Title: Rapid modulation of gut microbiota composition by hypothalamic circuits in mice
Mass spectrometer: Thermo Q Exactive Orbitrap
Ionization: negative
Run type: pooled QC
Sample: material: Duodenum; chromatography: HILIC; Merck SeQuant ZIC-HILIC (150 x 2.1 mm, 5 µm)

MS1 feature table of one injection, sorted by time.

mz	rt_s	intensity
73.030	1105	2.6e4
246.146	1108	3.3e5
202.120	1111	9.2e4
209.920	1111	3.7e4
177.041	1111	3.7e4
74.025	1111	3.6e4
127.053	1111	3.0e4
91.027	1114	4.3e5
90.982	1114	2.1e5
260.136	1114	1.6e5
146.973	1114	6.2e4
403.307	1114	5.9e4
157.884	1114	3.3e4
217.992	1114	3.1e4
82.947	1114	3.0e4
401.291	1114	2.8e4
269.087	1114	2.5e4
91.028	1121	3.7e5
91.991	1124	8.8e4
199.888	1124	4.7e4
96.010	1124	4.7e4
185.094	1124	3.8e4
178.978	1124	3.1e4
221.903	1124	2.9e4
346.056	1124	2.3e4
88.005	1128	5.4e4
147.031	1128	4.3e4
143.036	1128	3.7e4
186.865	1128	3.5e4
162.984	1128	3.2e4
91.018	1131	1.3e5
146.029	1131	6.0e4
118.905	1131	4.5e4
140.037	1131	4.2e4
68.995	1131	4.0e4
68.996	1134	3.0e5
232.131	1134	1.5e5
313.099	1134	4.1e4
187.942	1134	3.0e4
90.983	1137	3.1e5
255.922	1137	3.1e4
177.041	1137	2.7e4
91.028	1140	4.3e5
146.962	1140	6.2e4
114.991	1140	5.1e4
131.048	1140	3.8e4
218.877	1140	2.8e4
154.920	1140	2.7e4
165.838	1140	2.6e4
143.866	1144	1.3e5
178.921	1144	5.7e4
780.288	1144	4.1e4
173.094	1147	6.1e4
240.902	1147	5.0e4
143.072	1147	3.4e4
125.026	1150	8.0e4
126.021	1150	4.4e4
206.922	1150	3.9e4
191.863	1150	3.8e4
130.993	1150	3.5e4
295.228	1150	2.9e4
142.983	1153	6.4e4
156.068	1153	5.0e4
82.947	1153	4.0e4
450.286	1153	3.3e4
91.027	1157	5.0e5
170.834	1157	3.4e5
168.837	1157	2.6e5
197.853	1157	2.1e5
195.856	1157	1.8e5
172.831	1157	1.8e5
174.830	1157	1.2e5
199.851	1157	8.8e4
239.904	1160	5.6e4
94.973	1160	5.6e4
146.925	1160	5.5e4
248.887	1160	3.3e4
214.954	1160	3.1e4
71.014	1163	2.0e5
265.950	1163	6.1e4
164.949	1163	4.9e4
90.994	1166	1.4e5
91.020	1166	7.3e4
92.035	1166	7.0e4
170.945	1166	5.9e4
238.932	1166	4.2e4
257.819	1170	1.8e5
195.812	1170	7.8e4
194.925	1170	5.8e4
213.911	1170	4.9e4
209.950	1173	1.2e5
204.925	1173	9.3e4
197.809	1173	8.9e4
316.921	1173	6.4e4
157.884	1173	5.8e4
112.042	1173	5.0e4
154.063	1173	3.3e4
216.884	1173	3.2e4
266.924	1173	2.9e4
259.816	1176	7.5e4
295.228	1176	4.0e4
165.838	1176	3.7e4
182.979	1179	8.6e4
135.922	1179	5.6e4
117.057	1179	5.1e4
159.067	1179	3.7e4
124.892	1182	6.7e4
187.872	1182	6.3e4
289.902	1182	5.8e4
94.926	1182	4.7e4
90.912	1182	4.0e4
185.846	1182	3.7e4
241.899	1186	5.9e5
185.867	1186	5.2e5
243.899	1186	3.1e5
163.874	1186	6.7e4
88.989	1186	5.3e4
210.868	1186	4.3e4
186.865	1186	3.9e4
343.894	1186	3.3e4
141.869	1189	2.6e5
255.822	1189	2.2e5
245.895	1189	1.2e5
91.014	1189	1.1e5
124.985	1189	7.9e4
146.973	1189	7.4e4
229.006	1189	7.1e4
160.880	1189	3.1e4
68.996	1192	2.8e5
186.898	1192	2.3e5
212.885	1192	2.2e5
168.888	1192	1.1e5
215.881	1192	9.6e4
188.896	1192	8.9e4
92.929	1192	6.7e4
170.885	1192	4.1e4
155.875	1192	3.6e4
192.034	1192	3.1e4
159.987	1192	2.7e4
161.877	1195	4.2e5
91.028	1195	3.7e5
122.896	1195	1.6e5
159.966	1195	5.3e4
209.920	1195	4.0e4
219.846	1195	3.8e4
231.944	1198	1.8e5
240.911	1198	6.1e4
178.921	1198	3.7e4
84.991	1198	2.6e4
145.951	1205	6.1e4
226.066	1205	4.3e4
218.877	1205	2.8e4
68.996	1208	2.2e5
90.994	1208	1.5e5
187.099	1208	8.7e4
187.874	1208	6.8e4
119.036	1208	5.2e4
125.037	1208	4.2e4
91.028	1211	2.8e5
177.041	1211	3.0e4
130.993	1211	3.0e4
180.068	1214	4.3e4
140.037	1214	3.3e4
130.959	1218	1.1e5
276.924	1218	7.1e4
73.971	1218	4.0e4
293.914	1218	2.8e4
91.028	1221	4.5e5
213.884	1221	6.8e4
186.865	1221	5.8e4
88.005	1221	4.0e4
191.947	1224	5.0e5
68.996	1224	2.7e5
208.937	1224	2.3e5
259.933	1224	1.7e5
146.962	1224	1.4e5
372.902	1224	8.7e4
303.960	1224	5.1e4
348.941	1224	4.8e4
118.905	1224	4.2e4
147.031	1224	4.1e4
219.015	1224	2.8e4
242.944	1227	3.7e5
304.914	1227	2.2e5
164.928	1227	2.0e5
286.970	1227	1.1e5
321.904	1227	8.2e4
178.950	1227	8.1e4
327.921	1227	7.1e4
198.908	1227	6.5e4
166.925	1227	6.4e4
249.905	1227	6.3e4
232.915	1227	6.1e4
178.978	1227	4.6e4
338.895	1227	3.7e4
154.063	1227	2.9e4
69.009	1227	2.9e4
218.983	1230	1.8e5
320.886	1230	7.1e4
90.989	1234	9.5e4
91.097	1234	3.6e4
146.925	1234	3.6e4
313.098	1234	3.6e4
225.927	1237	4.1e5
90.980	1237	3.3e5
158.058	1237	1.1e5
310.931	1237	1.1e5
91.023	1237	7.6e4
141.032	1237	4.0e4
389.892	1237	3.9e4
183.849	1240	6.6e4
235.973	1240	6.2e4
137.047	1240	4.5e4
128.879	1240	3.6e4
183.915	1240	3.2e4
181.038	1243	5.3e4
173.094	1243	4.5e4
354.958	1243	4.2e4
210.932	1243	4.2e4
295.228	1243	2.8e4
181.918	1246	1.1e5
182.979	1246	3.8e4
143.072	1246	3.3e4
91.028	1250	4.2e5
68.996	1250	2.5e5
229.006	1250	6.1e4
74.025	1250	3.3e4
134.051	1250	3.2e4
152.997	1253	4.0e4
132.068	1253	3.4e4
209.920	1253	2.8e4
112.989	1256	6.0e4
296.981	1256	3.2e4
170.945	1256	3.0e4
62.985	1259	4.3e4
68.996	1266	2.4e5
229.006	1266	6.8e4
219.015	1266	3.9e4
96.010	1269	6.5e4
115.016	1269	4.8e4
161.844	1275	1.5e5
182.998	1275	9.4e4
246.988	1275	6.8e4
453.286	1275	4.7e4
114.991	1275	4.0e4
214.954	1275	3.1e4
450.286	1275	3.1e4
228.999	1278	1.6e5
182.997	1278	1.1e5
113.001	1278	6.6e4
218.877	1278	4.3e4
84.944	1278	3.9e4
114.021	1278	3.3e4
146.029	1282	5.0e4
192.067	1282	4.5e4
313.098	1282	4.5e4
188.934	1282	4.4e4
217.878	1282	4.3e4
269.088	1282	2.6e4
92.011	1285	1.2e5
91.027	1291	4.4e5
197.809	1291	1.4e5
185.846	1291	5.3e4
197.067	1291	5.3e4
191.863	1291	5.2e4
123.063	1291	5.2e4
88.989	1291	4.7e4
159.067	1291	4.7e4
199.806	1291	4.6e4
170.885	1291	4.4e4
126.021	1291	3.7e4
235.972	1291	3.7e4
132.068	1291	2.7e4
265.950	1294	6.6e4
239.078	1294	4.0e4
151.062	1294	3.4e4
174.003	1298	2.9e5
423.275	1298	6.7e4
194.083	1298	5.7e4
186.865	1298	4.4e4
162.984	1298	3.6e4
157.013	1301	3.4e5
194.104	1301	6.5e4
315.834	1301	5.3e4
213.911	1301	4.5e4
178.921	1301	3.6e4
192.034	1301	3.3e4
265.877	1301	2.8e4
166.925	1301	2.8e4
146.940	1304	2.0e5
195.812	1304	9.7e4
115.041	1304	6.3e4
91.991	1304	4.9e4
181.038	1304	4.7e4
238.932	1304	4.7e4
73.971	1304	3.7e4
143.036	1304	3.3e4
217.878	1304	3.0e4
90.981	1307	4.5e5
201.125	1307	7.5e4
189.871	1307	4.5e4
156.068	1307	4.5e4
174.042	1307	4.4e4
69.009	1307	3.8e4
296.982	1307	3.4e4
74.025	1307	3.0e4
158.058	1310	1.3e5
164.958	1310	5.0e4
142.983	1310	3.0e4
190.019	1314	5.2e4
68.996	1317	2.8e5
185.058	1320	3.2e4
128.879	1323	4.4e4
91.027	1326	4.2e5
170.834	1326	1.4e5
197.853	1326	7.1e4
221.903	1326	3.6e4
178.978	1326	2.9e4
172.831	1330	8.7e4
199.851	1330	5.6e4
255.922	1330	3.1e4
90.981	1333	4.6e5
102.021	1333	2.6e5
168.837	1333	1.1e5
171.079	1333	4.9e4
216.885	1333	4.5e4
180.068	1333	3.7e4
292.897	1333	3.4e4
136.911	1333	3.3e4
258.916	1336	1.1e5
195.856	1336	6.9e4
88.005	1336	5.1e4
185.846	1336	3.5e4
177.907	1336	3.3e4
129.057	1339	2.2e5
71.014	1339	1.7e5
400.279	1339	3.4e4
174.830	1339	3.1e4
229.006	1343	7.0e4
126.021	1343	5.0e4
115.016	1343	4.2e4
276.924	1343	4.0e4
238.932	1343	4.0e4
173.966	1343	3.8e4
175.026	1343	3.6e4
450.286	1343	3.4e4
68.996	1346	3.0e5
103.041	1349	1.3e5
91.991	1349	8.0e4
206.922	1349	4.1e4
179.904	1349	3.8e4
88.989	1352	5.6e4
94.973	1352	5.5e4
165.838	1352	5.3e4
199.888	1352	5.2e4
260.915	1352	3.8e4
195.906	1352	3.6e4
219.015	1352	3.0e4
91.027	1355	3.5e5
143.866	1355	2.0e5
187.853	1355	7.1e4
226.065	1355	4.8e4
327.233	1355	4.5e4
282.941	1355	3.3e4
153.901	1355	3.1e4
190.929	1359	6.1e5
115.041	1359	7.3e4
213.917	1359	6.3e4
123.063	1359	5.2e4
188.859	1359	3.9e4
214.891	1359	3.7e4
173.058	1359	2.5e4
132.869	1362	5.8e5
91.019	1362	6.2e4
453.286	1362	4.7e4
401.899	1362	4.1e4
125.874	1362	3.6e4
137.047	1365	4.4e4
62.985	1365	4.1e4
143.036	1365	3.1e4
187.935	1368	4.7e4
217.878	1368	4.2e4
292.987	1368	3.4e4
90.980	1371	3.7e5
90.985	1371	9.5e4
289.068	1371	5.6e4
242.899	1371	3.6e4
181.038	1371	3.4e4
68.996	1375	2.7e5
187.870	1375	5.2e4
112.042	1375	4.9e4
118.905	1378	5.5e4
117.057	1378	4.9e4
164.958	1378	4.8e4
214.954	1378	3.9e4
129.033	1378	3.4e4
225.000	1381	8.5e4
241.990	1381	4.1e4
178.978	1381	3.8e4
84.944	1381	3.2e4
